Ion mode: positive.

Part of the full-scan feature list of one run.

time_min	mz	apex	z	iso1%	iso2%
0.98	476.007	3.4e2	1	20	29
0.98	196.045	2.8e2	1	11	-
0.98	358.096	2.5e2	-	-	-
0.98	116.070	2.3e2	-	-	-
0.98	818.121	2.0e2	1	32	-
1.17	324.968	4.6e2	1	12	42
1.17	231.974	2.8e2	1	17	53
1.18	236.953	1.9e2	-	-	-
1.30	118.085	3.3e2	1	6	-
1.43	141.959	2.4e2	-	-	-
1.45	308.084	1.7e3	-	-	-
1.45	309.092	3.5e2	-	-	-
1.45	310.088	1.8e2	-	-	-
1.47	184.985	2.8e2	-	-	-
1.47	140.996	1.6e2	-	-	-
1.51	143.958	4.3e2	1	7	-
1.53	186.976	1.7e2	-	-	-
1.58	493.974	4.5e2	1	21	55
1.64	213.962	6.1e2	1	10	48
1.67	254.988	5.9e2	-	-	-
1.67	256.975	4.3e2	-	-	-
1.67	228.966	2.2e2	1	24	-
1.78	332.132	3.0e2	1	17	-
1.83	215.977	1.7e2	1	10	-
1.84	182.080	2.8e2	1	12	-
2.00	132.099	6.2e2	1	13	-
2.07	100.508	2.0e2	-	-	-
2.08	115.964	2.8e2	-	-	-
2.13	241.936	1.8e2	-	-	-
2.14	243.932	6.6e2	1	8	-
2.15	382.930	5.2e2	1	35	-
2.15	401.924	4.0e2	-	-	-
2.15	377.929	3.0e2	-	-	-
2.15	403.923	2.2e2	-	-	-
2.15	286.933	2.1e2	-	-	-
2.15	163.993	1.8e2	-	-	-
2.16	338.922	2.0e3	-	-	-
2.16	384.930	1.3e3	1	12	55
2.16	340.922	1.2e3	1	15	25
2.16	479.926	2.4e2	-	-	-
2.16	472.930	2.0e2	1	33	-
2.16	294.938	2.0e2	-	-	-
2.16	215.464	2.0e2	-	-	-
2.16	331.928	1.7e2	-	-	-
2.16	141.995	1.4e3	-	-	-
2.16	381.924	7.7e2	-	-	-
2.16	142.359	5.9e2	-	-	-
2.16	245.929	5.3e2	1	12	37
2.16	142.768	4.5e2	-	-	-
2.16	240.463	4.4e2	-	-	-
2.16	292.940	4.4e2	-	-	-
2.16	142.867	4.2e2	-	-	-
2.16	144.007	3.7e2	-	-	-
2.16	124.982	3.5e2	-	-	-
2.16	142.295	3.4e2	-	-	-
2.16	239.464	3.1e2	-	-	-
2.16	142.525	2.7e2	-	-	-
2.16	479.931	2.7e2	-	-	-
2.16	339.930	2.5e2	-	-	-
2.16	241.462	2.4e2	-	-	-
2.16	142.622	2.3e2	-	-	-
2.16	336.927	2.3e2	-	-	-
2.16	374.904	2.2e2	-	-	-
2.16	143.112	1.9e2	-	-	-
2.16	388.925	1.8e2	-	-	-
2.16	310.964	1.7e2	-	-	-
2.17	112.014	5.7e2	-	-	-
2.17	143.011	4.3e2	-	-	-
2.17	240.930	1.7e2	-	-	-
2.21	145.955	2.7e2	1	8	-
2.28	146.062	1.7e2	-	-	-
2.33	209.043	2.8e2	-	-	-
2.33	227.073	1.9e2	-	-	-
2.34	226.065	1.1e3	-	-	-
2.36	210.074	2.7e2	1	16	-
2.49	120.078	5.8e2	1	16	-
2.49	241.051	2.4e2	-	-	-
2.59	384.114	2.8e2	1	17	-
2.64	220.116	1.9e2	-	-	-
2.85	319.134	3.5e2	1	17	6
2.85	353.073	3.5e2	-	-	-
2.85	335.108	2.8e2	-	-	-
2.92	287.998	2.7e2	1	11	53
2.92	246.974	2.3e2	-	-	-
2.96	158.961	1.8e2	-	-	-
3.04	477.978	9.4e2	1	21	58
3.15	205.095	4.2e2	-	-	-
3.23	277.163	2.6e2	-	-	-
3.32	234.098	2.0e2	-	-	-
3.32	252.106	6.4e2	1	16	-
3.32	414.158	6.2e2	1	20	15
3.32	550.037	5.7e2	1	26	63
3.32	202.123	4.3e2	-	-	-
3.32	548.033	2.1e2	-	-	-
3.34	504.985	8.3e2	1	24	57
3.34	130.064	5.6e2	1	16	-
3.34	207.057	5.2e2	1	22	8
3.34	202.125	3.3e2	-	-	-
3.34	369.109	3.0e2	1	20	-
3.42	249.084	2.8e2	1	11	-
3.68	741.223	2.4e3	1	36	11
3.68	595.165	9.4e2	1	33	-
3.68	433.110	5.9e2	1	24	-
3.68	440.146	1.9e2	-	-	-
3.69	197.049	2.9e2	-	-	-
3.81	469.158	1.7e2	1	36	-
3.81	456.148	1.9e2	-	-	-
3.82	330.027	6.5e2	1	19	55
3.86	534.995	1.1e3	1	22	51
3.86	532.999	1.9e2	-	-	-
3.86	538.991	1.7e2	-	-	-
3.86	399.116	1.1e3	1	24	11
3.86	160.073	9.8e2	1	17	-
3.86	237.066	8.1e2	1	16	-
3.86	319.141	4.2e2	1	24	-
3.86	334.016	2.0e2	1	23	-
3.95	207.136	4.2e2	1	21	-
4.08	382.141	3.1e2	-	-	-
4.10	172.095	4.1e2	1	9	-
4.10	554.173	1.9e2	-	-	-
4.10	218.101	1.7e2	-	-	-
4.14	193.046	9.7e2	1	17	-
4.14	380.021	2.9e2	-	-	-
4.14	231.974	2.0e2	-	-	-
4.14	338.998	1.8e2	-	-	-
4.14	424.015	1.7e2	-	-	-
4.19	235.547	2.7e2	-	-	-
4.19	237.187	2.0e2	-	-	-
4.20	595.162	2.3e3	1	32	10
4.21	701.182	3.5e2	-	-	-
4.21	433.111	2.7e2	1	22	-
4.22	379.050	4.4e2	1	22	47
4.29	443.295	1.7e2	-	-	-
4.41	383.139	1.1e3	1	40	8
4.41	160.043	2.2e2	-	-	-
4.41	206.080	2.0e2	-	-	-
4.42	365.111	1.7e2	1	27	-
4.49	207.136	2.8e2	-	-	-
4.54	347.163	2.4e2	-	-	-
4.55	579.165	3.5e3	1	33	8
4.55	433.107	1.6e3	1	26	-
4.55	530.056	3.8e2	1	30	52
4.55	676.116	2.3e2	1	30	48
4.71	346.996	3.8e2	1	16	62
4.74	355.114	2.0e2	-	-	-
4.81	903.146	2.1e2	-	-	-
4.83	207.046	2.2e3	-	-	-
4.83	1417.244	7.2e2	1	58	60
4.83	323.071	5.6e2	1	20	-
4.83	805.133	3.5e2	-	-	-
4.83	319.024	3.5e2	-	-	-
4.83	681.159	2.9e2	1	36	-
4.83	209.074	2.3e2	-	-	-
4.83	1415.244	2.2e2	1	76	-
4.83	621.072	1.7e2	-	-	-
4.84	737.081	4.6e3	1	35	49
4.84	1077.164	2.2e3	1	50	54
4.84	340.072	1.2e3	-	-	-
4.84	208.067	1.2e3	-	-	-
4.84	647.121	1.2e3	1	33	10
4.84	225.071	1.0e3	-	-	-
4.84	735.084	8.0e2	1	45	-
4.84	1075.162	7.1e2	1	58	-
4.84	207.485	7.1e2	-	-	-
4.84	341.081	6.8e2	1	21	-
4.84	339.066	6.2e2	-	-	-
4.84	703.145	6.2e2	1	35	-
4.84	207.979	5.8e2	1	16	-
4.84	175.036	5.4e2	1	13	-
4.84	207.408	4.7e2	-	-	-
4.84	208.394	3.7e2	-	-	-
4.84	207.686	3.4e2	-	-	-
4.84	1070.161	3.3e2	1	63	29
4.84	730.081	3.1e2	1	52	-
4.84	207.802	2.9e2	-	-	-
4.84	355.063	2.8e2	-	-	-
4.84	373.073	2.4e2	-	-	-
4.84	226.079	2.2e2	-	-	-
4.84	325.057	1.9e2	1	20	-
4.84	771.101	1.9e2	-	-	-
4.85	339.068	5.6e2	-	-	-
4.85	438.028	5.5e2	1	18	43
4.85	353.012	4.4e2	1	17	-
4.85	396.036	3.6e2	-	-	-
4.85	395.031	2.6e2	-	-	-
4.85	394.038	7.8e2	-	-	-
4.85	353.015	4.2e2	1	18	-
4.86	763.156	1.9e2	-	-	-
4.87	231.974	3.4e2	1	9	-
4.87	365.167	1.7e2	-	-	-
4.90	182.188	3.6e2	1	16	-
4.90	435.022	2.2e2	-	-	-
4.91	737.082	5.9e3	1	35	48
4.91	207.051	2.1e3	-	-	-
4.91	735.084	1.0e3	1	43	-
4.91	398.998	8.0e2	1	23	21
4.91	730.081	6.8e2	1	50	20
4.91	363.065	6.3e2	-	-	-
4.91	358.110	5.2e2	1	16	-
4.91	379.038	4.1e2	1	20	11
4.91	531.026	3.9e2	-	-	-
4.91	703.145	3.8e2	1	36	-
4.91	734.077	3.6e2	-	-	-
4.91	398.008	3.6e2	-	-	-
4.91	395.005	3.3e2	-	-	-
4.91	207.486	2.8e2	-	-	-
4.91	864.965	1.7e2	-	-	-
4.91	719.109	1.7e2	-	-	-
4.92	396.999	1.6e3	-	-	-
4.92	690.192	3.3e2	1	47	-
4.92	769.073	1.7e2	1	43	-
4.94	350.110	1.4e3	1	25	9
4.94	160.041	4.2e2	1	11	-
4.94	114.036	3.6e2	1	13	6
4.94	574.031	2.7e2	1	27	65
4.95	178.033	4.8e2	-	-	-
5.00	573.267	2.4e2	1	30	-
5.23	520.028	2.3e2	-	-	-
5.37	575.172	3.2e2	1	35	-
5.40	143.959	2.3e2	-	-	-
5.45	115.964	3.9e2	-	-	-
5.49	117.960	1.8e2	1	16	-
5.67	603.280	4.6e2	1	34	-
5.68	665.277	3.2e2	1	37	-
5.96	534.041	6.0e2	1	24	59
5.96	236.112	3.9e2	1	14	12
5.96	454.083	2.0e2	-	-	-
5.96	398.162	1.8e2	-	-	-
5.97	355.114	2.4e2	1	24	-
5.97	337.104	1.8e2	-	-	-
5.98	236.109	3.3e2	1	16	14
5.98	325.105	2.6e2	-	-	-
6.10	543.203	1.9e2	1	33	-
6.24	342.261	2.4e2	-	-	-
6.25	543.202	2.2e2	-	-	-
6.27	543.206	2.6e2	-	-	-
6.32	397.040	5.6e2	1	18	47
6.32	525.195	2.2e2	1	28	-
6.33	631.273	2.0e2	1	36	-
6.35	693.278	1.7e2	1	43	15
6.57	397.040	2.5e2	-	-	-
7.09	163.037	3.5e2	1	11	-
7.46	111.017	3.3e2	-	-	-
7.47	220.167	4.5e2	-	-	-
7.47	277.239	2.6e2	1	23	-
7.47	221.174	2.2e2	1	19	-
8.00	521.115	1.9e2	1	27	46
8.19	477.226	2.0e3	1	38	44
8.20	480.231	2.7e2	1	24	-
8.31	234.097	2.3e2	1	16	16
8.58	220.168	2.6e2	-	-	-
10.05	337.233	2.4e2	1	23	-
10.05	253.215	2.5e2	1	22	-
10.15	381.259	1.7e2	1	25	8
10.58	100.507	5.2e2	-	-	-
10.97	456.674	2.5e2	1	27	-
11.88	111.017	4.8e2	-	-	-
11.88	112.015	2.0e2	-	-	-
11.91	613.409	7.6e2	1	40	-
11.91	416.185	2.1e2	2	50	-
12.16	657.223	3.3e2	1	58	43
12.17	673.231	2.4e2	1	50	-
12.19	675.228	1.7e2	-	-	-
12.20	658.225	1.8e2	-	-	-
12.39	441.203	2.1e2	2	50	-
12.41	673.248	2.1e2	-	-	-
12.41	639.277	1.7e2	1	43	-
12.51	673.239	2.0e2	-	-	-
12.62	149.023	2.1e2	-	-	-
12.68	529.353	2.0e2	-	-	-
12.68	529.350	2.3e2	-	-	-
12.71	432.198	3.4e2	2	53	-
12.71	645.434	2.8e2	1	45	21
12.72	613.409	6.9e2	1	41	-
12.72	829.473	3.8e2	1	51	23
12.72	433.197	2.1e2	2	42	-
12.72	595.397	1.8e2	-	-	-
12.73	824.513	1.8e2	1	54	-
12.73	627.427	1.8e2	-	-	-
13.12	842.525	1.7e2	1	59	24
13.15	847.484	2.1e2	1	50	-
13.18	353.266	2.6e2	-	-	-
13.20	641.440	1.9e2	-	-	-
13.29	656.281	3.4e2	-	-	-
13.38	657.290	7.1e2	-	-	-
13.43	353.261	2.0e2	-	-	-
13.44	613.411	3.7e2	1	53	-
13.44	595.400	2.9e2	-	-	-
13.45	448.210	6.1e2	2	52	-
13.45	627.426	5.1e2	1	46	-
13.45	449.210	3.5e2	2	47	-
13.45	659.448	2.1e2	1	49	-
13.46	671.271	2.0e2	-	-	-
13.49	470.206	3.2e2	2	50	-
13.49	541.386	3.0e2	-	-	-
13.49	638.272	2.0e2	-	-	-
13.49	471.206	1.8e2	2	45	-
13.49	615.411	1.8e2	-	-	-
13.50	639.280	1.1e3	1	45	-
13.50	655.275	4.5e2	-	-	-
13.50	658.294	2.9e2	-	-	-
13.50	559.398	2.1e2	1	40	-
13.53	673.285	2.8e2	-	-	-
13.55	689.282	2.5e2	-	-	-
13.56	513.354	1.1e3	1	36	-
13.56	693.421	2.2e2	-	-	-
13.56	724.457	1.7e2	-	-	-
13.57	531.366	5.1e2	-	-	-
13.58	375.164	2.9e2	2	47	-
13.59	607.255	3.1e2	1	41	-
13.59	795.390	2.0e2	-	-	-
13.60	532.369	2.0e2	1	34	-
13.61	645.435	4.8e2	1	42	18
13.61	870.555	1.8e2	-	-	-
13.61	469.277	3.3e2	-	-	-
13.62	861.497	1.1e3	-	-	-
13.62	847.478	1.7e2	-	-	-
13.63	856.542	6.2e2	1	78	-
13.63	884.570	2.2e2	1	47	17
13.64	877.471	2.3e2	1	51	-
13.64	858.527	2.1e2	-	-	-
13.65	862.501	5.7e2	1	37	13
13.65	641.437	1.9e2	-	-	-
13.65	870.562	1.9e2	1	55	20
13.65	659.440	1.8e2	-	-	-
13.76	715.402	6.2e2	1	42	15
13.95	671.285	2.2e2	1	47	-
14.02	759.458	2.1e2	-	-	-
14.03	875.510	2.7e2	1	50	-
14.04	279.230	2.4e2	-	-	-
14.08	812.516	7.9e2	1	50	19
14.08	833.443	2.7e2	-	-	-
14.09	761.481	2.6e2	1	54	-
14.09	797.518	2.1e2	-	-	-
14.09	623.382	2.0e2	1	39	-
14.10	817.468	1.1e3	1	48	18
14.10	605.368	3.1e2	1	42	-
14.10	826.529	2.5e2	1	55	23
14.10	840.544	1.9e2	-	-	-
14.11	469.278	2.3e2	-	-	-
14.11	627.458	2.3e2	1	47	-
14.11	777.473	1.7e2	-	-	-
14.11	461.323	3.0e2	1	31	13
14.12	671.297	1.9e2	-	-	-
14.12	815.464	1.7e2	-	-	-
14.16	615.410	6.0e2	-	-	-
14.16	581.414	5.2e2	1	44	-
14.16	583.424	2.6e2	1	44	-
14.16	573.396	1.8e2	-	-	-
14.16	599.418	1.2e3	-	-	-
14.16	778.536	7.8e2	-	-	-
14.16	597.409	2.8e2	-	-	-
14.16	815.454	1.8e2	-	-	-
14.17	600.417	1.8e3	1	44	12
14.17	633.412	6.2e2	1	45	18
14.17	1007.552	2.3e2	-	-	-
14.17	513.242	1.8e2	2	52	-
14.17	598.404	1.8e2	-	-	-
14.18	617.418	5.8e2	-	-	-
14.18	616.412	5.4e2	-	-	-
14.18	743.473	3.1e2	-	-	-
14.18	797.523	2.5e2	-	-	-
14.18	810.532	2.0e2	1	50	-
14.18	529.385	1.8e2	-	-	-
14.18	991.561	1.8e2	-	-	-
14.19	418.200	1.9e2	-	-	-
14.21	801.476	1.1e3	1	45	15
14.21	618.422	2.4e2	-	-	-
14.21	663.410	2.1e2	1	44	-
14.21	835.430	1.8e2	1	61	-
14.21	383.255	1.7e2	-	-	-
14.22	645.404	2.5e2	1	50	-
14.22	501.355	4.4e2	1	37	21
14.23	796.521	5.0e2	-	-	-
14.24	824.542	2.2e2	-	-	-
14.25	487.340	3.2e2	1	30	-
14.28	884.573	3.7e2	1	53	21
14.28	673.446	2.1e2	-	-	-
14.29	655.455	2.3e2	1	55	-
14.30	889.528	6.5e2	1	56	22
14.37	654.267	2.0e2	-	-	-
14.38	655.275	6.8e2	1	44	-
14.44	653.262	3.0e2	-	-	-
14.44	581.417	2.6e2	1	42	-
14.45	653.268	2.9e2	-	-	-
14.53	599.423	6.8e2	-	-	-
14.54	799.460	7.0e2	-	-	-
14.54	597.415	4.7e2	-	-	-
14.54	815.440	2.1e2	1	48	-
14.55	637.265	2.0e2	-	-	-
14.57	598.418	2.2e2	-	-	-
14.60	818.473	1.9e2	-	-	-
14.65	617.421	2.7e2	1	44	19
14.67	262.842	1.8e2	-	-	-
14.68	541.385	6.5e2	1	40	12
14.68	292.227	2.2e2	-	-	-
14.69	263.249	2.0e3	-	-	-
14.70	743.437	8.8e2	1	47	-
14.70	559.397	4.2e2	1	40	-
14.70	222.182	2.3e2	-	-	-
